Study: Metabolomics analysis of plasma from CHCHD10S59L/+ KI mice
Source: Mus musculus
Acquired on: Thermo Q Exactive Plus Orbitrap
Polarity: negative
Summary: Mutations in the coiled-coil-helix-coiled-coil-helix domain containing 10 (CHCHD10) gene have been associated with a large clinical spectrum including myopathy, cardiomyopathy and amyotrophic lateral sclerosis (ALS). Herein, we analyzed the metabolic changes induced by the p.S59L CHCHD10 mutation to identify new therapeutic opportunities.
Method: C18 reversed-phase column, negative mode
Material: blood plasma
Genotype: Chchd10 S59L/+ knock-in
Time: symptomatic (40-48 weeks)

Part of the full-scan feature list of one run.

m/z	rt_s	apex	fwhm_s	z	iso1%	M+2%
202.012	48	3.5e5	2	-	-	-
715.835	48	2.9e5	6	-	-	-
557.924	48	2.7e5	2	1	47	-
457.989	48	2.5e5	2	-	-	-
444.008	48	2.2e5	2	-	-	-
387.965	48	2.1e5	2	-	-	-
286.102	48	2.1e5	2	-	-	-
421.949	48	2.1e5	2	-	-	-
313.114	48	1.9e5	3	-	-	-
455.952	48	1.9e5	1	-	-	-
236.015	48	7.1e5	3	-	-	-
337.988	48	4.5e5	2	-	-	-
275.956	48	4.4e5	3	-	-	-
360.046	48	2.7e5	3	-	-	-
319.977	48	2.5e5	2	-	-	-
338.992	48	2.1e5	3	-	-	-
394.025	48	1.8e5	2	-	-	-
462.013	48	1.7e5	2	-	-	-
168.027	49	5.4e5	3	-	-	-
310.064	49	4.7e5	3	-	-	-
144.037	49	3.5e5	1	-	-	-
304.003	49	3.1e5	2	-	-	-
214.033	49	2.5e5	3	-	-	-
378.051	49	3.0e5	2	-	-	-
361.037	49	2.0e5	2	-	-	-
334.025	49	9.0e5	2	-	-	-
553.961	49	2.8e5	1	-	-	-
282.011	49	2.7e5	2	-	-	-
470.000	49	2.3e5	1	-	-	-
501.948	49	1.9e5	1	-	-	-
496.997	49	1.9e5	1	-	-	-
125.023	50	1.1e6	4	-	-	-
266.037	50	9.6e5	2	-	-	-
402.012	50	6.8e5	2	-	-	-
83.013	50	6.3e5	3	-	-	-
349.999	50	6.1e5	2	-	-	-
309.023	50	5.2e5	3	-	-	-
277.059	50	5.1e5	2	-	-	-
79.956	50	5.0e5	1	-	-	-
417.987	50	5.0e5	2	-	-	-
318.081	50	4.6e5	2	-	-	-
485.974	50	3.9e5	2	-	-	-
433.960	50	3.7e5	1	-	-	-
438.076	50	3.2e5	2	-	-	-
365.973	50	2.5e5	2	-	-	-
97.028	50	2.5e5	4	-	-	-
429.010	50	2.3e5	1	-	-	-
182.063	50	1.8e5	3	-	-	-
370.089	50	6.9e5	3	-	-	-
214.023	50	5.0e5	2	-	-	-
345.046	50	3.5e5	2	-	-	-
361.024	50	3.4e5	1	-	-	-
506.063	50	2.1e5	2	-	-	-
177.040	50	1.2e6	3	-	-	-
359.120	50	9.7e5	4	-	-	-
78.958	50	8.3e5	1	-	-	-
99.007	50	8.2e5	4	-	-	-
117.018	50	4.1e5	3	-	-	-
227.077	50	3.7e5	2	-	-	-
182.056	50	3.4e5	3	-	-	-
283.114	50	2.6e5	1	-	-	-
354.048	50	2.3e5	3	-	-	-
242.080	50	9.1e5	4	-	-	-
58.005	50	6.9e5	3	-	-	-
232.026	50	6.0e5	2	-	-	-
322.914	50	5.8e5	2	-	-	-
125.006	50	5.2e5	4	-	-	-
261.023	50	5.1e5	2	-	-	-
480.019	50	3.5e5	3	-	-	-
184.915	50	3.3e5	3	-	-	-
361.000	50	2.7e5	1	-	-	-
241.023	50	2.4e5	3	-	-	-
354.861	50	2.4e5	3	-	-	-
112.050	50	2.1e5	2	-	-	-
125.035	50	1.8e5	5	-	-	-
284.099	51	9.6e5	3	-	-	-
305.961	51	7.5e5	3	-	-	-
289.987	51	7.2e5	3	-	-	-
338.888	51	6.2e5	2	-	-	-
375.103	51	5.8e5	2	-	-	-
293.012	51	5.2e5	2	-	-	-
307.085	51	5.1e5	2	-	-	-
268.104	51	4.3e5	2	-	-	-
150.048	51	3.9e5	3	-	-	-
357.975	51	3.9e5	3	-	-	-
318.009	51	3.8e5	3	-	-	-
376.973	51	3.5e5	1	-	-	-
112.015	51	3.3e5	3	-	-	-
301.009	51	3.0e5	2	-	-	-
402.063	51	3.0e5	2	-	-	-
108.011	51	3.0e5	4	-	-	-
441.936	51	2.7e5	2	-	-	-
375.051	51	2.5e5	2	-	-	-
406.876	51	2.5e5	2	-	-	-
99.044	51	2.4e5	2	-	-	-
390.902	51	2.3e5	1	-	-	-
311.110	51	2.2e5	3	-	-	-
171.946	51	2.2e5	3	-	-	-
221.077	51	2.1e5	2	-	-	-
185.092	51	1.8e5	2	-	-	-
306.088	51	1.8e5	3	-	-	-
139.983	51	1.0e6	3	-	-	-
237.973	51	9.2e5	2	-	-	-
354.152	51	7.6e5	3	-	-	-
91.027	51	5.1e5	3	-	-	-
248.918	51	4.3e5	2	-	-	-
115.039	51	4.1e5	3	-	-	-
263.039	51	3.9e5	3	-	-	-
308.986	51	3.2e5	1	-	-	-
350.012	51	3.1e5	1	-	-	-
373.949	51	3.0e5	3	-	-	-
72.008	51	2.3e5	3	-	-	-
240.998	51	2.3e5	2	-	-	-
333.009	51	2.2e5	2	-	-	-
322.063	51	2.1e5	3	-	-	-
381.111	51	1.8e5	3	-	-	-
353.157	51	1.8e5	1	-	-	-
111.008	51	1.7e5	4	-	-	-
79.956	51	6.6e5	2	-	-	-
331.014	51	4.8e5	1	-	-	-
285.082	51	4.8e5	2	-	-	-
169.985	51	4.5e5	2	-	-	-
255.072	51	4.1e5	3	-	-	-
107.034	51	3.7e5	3	-	-	-
102.055	51	3.3e5	4	-	-	-
309.032	51	3.3e5	1	-	-	-
74.023	51	2.7e5	2	-	-	-
159.029	51	2.4e5	4	-	-	-
151.060	51	2.3e5	3	-	-	-
422.060	51	2.0e5	1	-	-	-
221.030	51	1.9e5	3	-	-	-
239.077	51	1.8e5	3	-	-	-
128.034	51	1.2e6	5	-	-	-
200.017	51	9.4e5	2	-	-	-
270.901	51	8.7e5	2	-	-	-
277.973	51	6.9e5	3	-	-	-
346.988	51	4.8e5	1	-	-	-
214.048	51	4.7e5	3	-	-	-
334.038	51	4.3e5	1	-	-	-
288.076	51	3.3e5	3	-	-	-
312.131	51	3.2e5	2	-	-	-
287.050	51	3.1e5	2	-	-	-
292.970	51	2.9e5	1	-	-	-
173.092	51	2.8e5	2	-	-	-
379.915	51	2.7e5	1	-	-	-
141.018	51	2.5e5	3	-	-	-
332.029	51	2.3e5	2	-	-	-
340.125	51	2.1e5	1	-	-	-
265.038	51	2.0e5	2	-	-	-
365.006	52	1.2e6	2	-	-	-
232.944	52	1.2e6	2	-	-	-
250.021	52	1.1e6	2	-	-	-
189.087	52	8.5e5	2	-	-	-
114.030	52	8.2e5	2	-	-	-
250.093	52	8.0e5	3	-	-	-
289.945	52	7.7e5	2	-	-	-
295.953	52	7.2e5	1	-	-	-
285.096	52	7.0e5	2	-	-	-
337.101	52	6.3e5	1	-	-	-
190.072	52	5.3e5	1	-	-	-
336.142	52	5.2e5	2	-	-	-
409.904	52	5.1e5	2	-	-	-
345.021	52	5.0e5	2	-	-	-
323.979	52	4.8e5	4	-	-	-
311.927	52	4.7e5	2	-	-	-
129.018	52	4.5e5	4	-	-	-
271.068	52	4.1e5	2	-	-	-
91.002	52	4.0e5	1	-	-	-
387.115	52	3.7e5	2	-	-	-
341.958	52	3.7e5	1	-	-	-
360.958	52	3.4e5	1	-	-	-
180.033	52	3.3e5	1	-	-	-
125.003	52	3.3e5	1	-	-	-
265.021	52	3.1e5	2	-	-	-
368.878	52	3.0e5	1	-	-	-
267.073	52	2.9e5	3	-	-	-
132.922	52	2.8e5	2	-	-	-
136.006	52	2.7e5	2	-	-	-
265.995	52	2.5e5	1	-	-	-
266.088	52	2.3e5	2	-	-	-
531.991	52	2.3e5	2	-	-	-
296.992	52	2.1e5	2	-	-	-
186.938	52	2.1e5	2	-	-	-
270.066	52	1.8e5	2	-	-	-
182.043	52	1.7e5	2	-	-	-
354.073	52	1.1e6	2	-	-	-
424.032	52	1.0e6	1	-	-	-
300.890	52	9.3e5	1	-	-	-
329.945	52	9.2e5	1	-	-	-
68.994	52	7.0e5	3	-	-	-
308.099	52	6.7e5	2	-	-	-
175.047	52	6.6e5	1	-	-	-
393.930	52	6.2e5	1	-	-	-
396.955	52	5.2e5	1	-	-	-
188.104	52	5.2e5	1	-	-	-
306.898	52	5.0e5	1	-	-	-
282.919	52	4.5e5	2	-	-	-
147.029	52	4.3e5	3	-	-	-
352.904	52	4.1e5	1	-	-	-
103.002	52	3.8e5	2	-	-	-
420.849	52	3.0e5	1	-	-	-
114.018	52	2.9e5	1	-	-	-
185.056	52	2.8e5	3	-	-	-
162.040	52	2.3e5	1	-	-	-
99.924	52	9.9e5	2	-	-	-
102.956	52	9.3e5	1	-	-	-
427.922	52	7.8e5	1	-	-	-
324.094	52	6.3e5	2	-	-	-
371.948	52	6.2e5	1	-	-	-
196.072	52	5.5e5	2	-	-	-
267.944	52	5.5e5	1	-	-	-
319.055	52	5.4e5	1	-	-	-
380.896	52	5.4e5	1	-	-	-
98.973	52	5.3e5	3	-	-	-
387.922	52	4.0e5	2	-	-	-
259.052	52	3.9e5	2	-	-	-
494.803	52	3.4e5	1	-	-	-
402.878	52	3.3e5	1	-	-	-
104.953	52	3.2e5	1	-	-	-
374.973	52	3.2e5	1	-	-	-
113.925	52	2.5e5	2	-	-	-
478.829	52	2.4e5	1	-	-	-
312.995	52	2.1e5	1	-	-	-
175.024	52	2.0e5	4	-	-	-
472.821	53	1.1e6	1	-	-	-
230.007	53	1.0e6	2	-	-	-
450.839	53	1.0e6	1	-	-	-
158.925	53	9.5e5	1	-	-	-
209.030	53	9.1e5	2	-	-	-
412.883	53	9.1e5	1	-	-	-
292.924	53	8.6e5	1	-	-	-
256.059	53	8.6e5	3	-	-	-
257.055	53	7.7e5	2	-	-	-
412.966	53	7.1e5	2	-	-	-
394.846	53	6.0e5	1	-	-	-
221.984	53	5.6e5	1	-	-	-
532.842	53	4.9e5	2	-	-	-
405.092	53	4.5e5	2	-	-	-
318.877	53	4.0e5	1	-	-	-
592.780	53	3.9e5	1	-	-	-
181.965	53	3.9e5	2	-	-	-
333.060	53	3.9e5	1	-	-	-
245.043	53	3.5e5	1	-	-	-
341.944	53	3.4e5	1	-	-	-
576.806	53	3.4e5	1	-	-	-
259.940	53	3.3e5	2	-	-	-
532.926	53	3.0e5	1	-	-	-
182.012	53	2.9e5	1	-	-	-
236.866	53	2.5e5	1	-	-	-
363.926	53	2.5e5	1	-	-	-
384.000	53	2.1e5	1	-	-	-
258.039	53	2.0e5	1	-	-	-
218.932	53	2.0e5	2	-	-	-
406.020	53	2.0e5	2	-	-	-
379.900	53	1.9e5	1	-	-	-
425.878	53	1.8e5	2	-	-	-
231.062	53	1.8e5	1	-	-	-
199.969	53	1.1e6	2	-	-	-
228.861	53	9.9e5	2	-	-	-
259.023	53	9.3e5	3	-	-	-
136.917	53	9.0e5	2	-	-	-
353.090	53	8.4e5	2	-	-	-
348.820	53	8.0e5	1	-	-	-
425.081	53	8.0e5	2	-	-	-
410.820	53	8.0e5	1	-	-	-
341.895	53	7.7e5	1	-	-	-
332.846	53	6.9e5	1	-	-	-
274.105	53	6.5e5	2	-	-	-
334.992	53	6.2e5	1	-	-	-
176.056	53	6.2e5	2	-	-	-
292.859	53	5.8e5	1	-	-	-
223.046	53	5.8e5	2	-	-	-
286.820	53	5.3e5	1	-	-	-
350.817	53	5.2e5	1	-	-	-
267.964	53	4.8e5	2	-	-	-
364.794	53	4.6e5	1	-	-	-
234.869	53	4.4e5	1	-	-	-
221.863	53	3.9e5	2	-	-	-
272.843	53	3.9e5	1	-	-	-
256.877	53	3.7e5	2	-	-	-
254.989	53	3.7e5	2	-	-	-
213.017	53	3.5e5	9	-	-	-
346.776	53	3.5e5	1	-	-	-
368.836	53	3.3e5	1	-	-	-
301.926	53	3.2e5	2	-	-	-
211.970	53	3.1e5	2	-	-	-
440.027	53	3.1e5	1	-	-	-
234.901	53	3.1e5	2	-	-	-
242.960	53	2.8e5	2	-	-	-
408.925	53	2.7e5	1	-	-	-
343.892	53	2.6e5	1	-	-	-
185.022	53	2.2e5	3	-	-	-
305.918	53	8.6e5	2	-	-	-
152.883	53	8.5e5	1	-	-	-
150.886	53	7.7e5	2	-	-	-
230.858	53	7.5e5	2	-	-	-
189.988	53	7.3e5	2	-	-	-
339.898	53	6.2e5	2	-	-	-
166.860	53	6.0e5	2	-	-	-
292.073	53	5.8e5	2	-	-	-
380.006	53	5.4e5	2	-	-	-
288.817	53	5.1e5	1	-	-	-
219.866	53	4.9e5	2	-	-	-
319.812	53	4.8e5	1	-	-	-
381.085	53	4.5e5	1	-	-	-
439.086	53	4.4e5	2	-	-	-
321.809	53	4.2e5	1	-	-	-
350.966	53	4.2e5	1	-	-	-
322.000	53	3.5e5	1	-	-	-
138.914	53	3.4e5	1	-	-	-
191.019	53	2.7e5	2	-	-	-
227.944	53	2.4e5	2	-	-	-
226.816	53	2.4e5	1	-	-	-
215.905	53	2.2e5	2	-	-	-
223.860	53	2.1e5	2	-	-	-
304.791	53	2.1e5	1	-	-	-
174.886	53	2.0e5	3	-	-	-
306.835	53	1.9e5	2	-	-	-
352.094	53	1.9e5	1	-	-	-
197.022	53	9.0e5	12	-	-	-
168.857	53	5.2e5	2	-	-	-
256.895	53	4.2e5	2	-	-	-
294.070	53	2.2e5	3	-	-	-
326.092	53	1.7e5	2	-	-	-
112.895	54	5.9e5	4	-	-	-
158.846	54	5.6e5	5	-	-	-
204.070	54	3.8e5	2	-	-	-
740.295	54	2.0e5	1	-	-	-
197.733	54	2.0e5	4	-	-	-
124.890	54	1.9e5	2	-	-	-
258.057	54	3.4e5	3	-	-	-
269.055	54	1.0e6	2	-	-	-
260.980	54	5.5e5	2	-	-	-
271.052	54	4.0e5	2	-	-	-
161.841	54	3.6e5	12	-	-	-
255.060	54	3.3e5	4	-	-	-
118.898	54	2.0e5	2	-	-	-
258.982	55	5.6e5	2	-	-	-
271.034	55	1.8e5	3	-	-	-
262.987	55	3.7e5	2	-	-	-
323.963	55	2.8e5	3	-	-	-
285.990	55	4.0e5	5	-	-	-
162.834	55	2.5e5	11	-	-	-
240.099	55	2.1e5	3	-	-	-
278.055	56	5.2e5	2	-	-	-
80.973	56	3.3e5	9	-	-	-
379.083	56	2.8e5	2	-	-	-
134.046	56	2.6e5	2	-	-	-
289.070	56	2.0e5	3	-	-	-
377.086	56	1.1e6	2	-	-	-
321.966	56	8.4e5	5	-	-	-
295.008	56	6.7e5	2	-	-	-
310.982	56	5.6e5	2	-	-	-
273.026	56	4.8e5	2	-	-	-
197.056	56	3.1e5	2	-	-	-
297.005	56	2.3e5	1	-	-	-
178.063	56	2.0e5	2	-	-	-
453.124	56	8.0e5	1	-	-	-
216.064	56	5.8e5	2	-	-	-
289.000	56	5.1e5	1	-	-	-
339.933	56	4.4e5	1	-	-	-
377.906	56	4.4e5	2	-	-	-
372.982	56	4.3e5	1	-	-	-
431.142	56	3.7e5	1	-	-	-
469.099	56	3.3e5	1	-	-	-
341.930	56	2.6e5	2	-	-	-
385.137	56	2.0e5	2	-	-	-
342.941	56	1.8e5	2	-	-	-
351.001	57	1.1e6	1	-	-	-
171.077	57	7.6e5	2	-	-	-
357.009	57	6.3e5	1	-	-	-
375.909	57	4.7e5	2	-	-	-
314.906	57	4.6e5	1	-	-	-
433.004	57	4.0e5	1	-	-	-
188.866	57	3.2e5	2	-	-	-
321.809	57	3.1e5	2	-	-	-
158.925	57	2.7e5	2	-	-	-
225.828	57	2.6e5	1	-	-	-
190.861	57	2.0e5	1	-	-	-
439.086	57	2.0e5	1	-	-	-
163.024	57	1.9e5	1	-	-	-
209.066	57	1.9e5	2	-	-	-
225.061	57	1.9e5	1	-	-	-
191.019	57	1.8e5	1	-	-	-
238.085	57	1.8e5	1	-	-	-
199.969	57	9.7e5	2	-	-	-
196.894	57	9.0e5	1	-	-	-
232.902	57	6.6e5	1	-	-	-
302.993	57	5.6e5	1	-	-	-
102.018	57	5.4e5	5	-	-	-
319.812	57	5.2e5	1	-	-	-
198.917	57	5.0e5	1	-	-	-
261.806	57	4.5e5	2	-	-	-
122.975	57	4.3e5	1	-	-	-
136.917	57	4.3e5	2	-	-	-
274.887	57	3.8e5	1	-	-	-
209.030	57	3.6e5	1	-	-	-
247.094	57	3.5e5	3	-	-	-
98.973	57	3.0e5	2	-	-	-
267.073	57	1.8e5	2	-	-	-
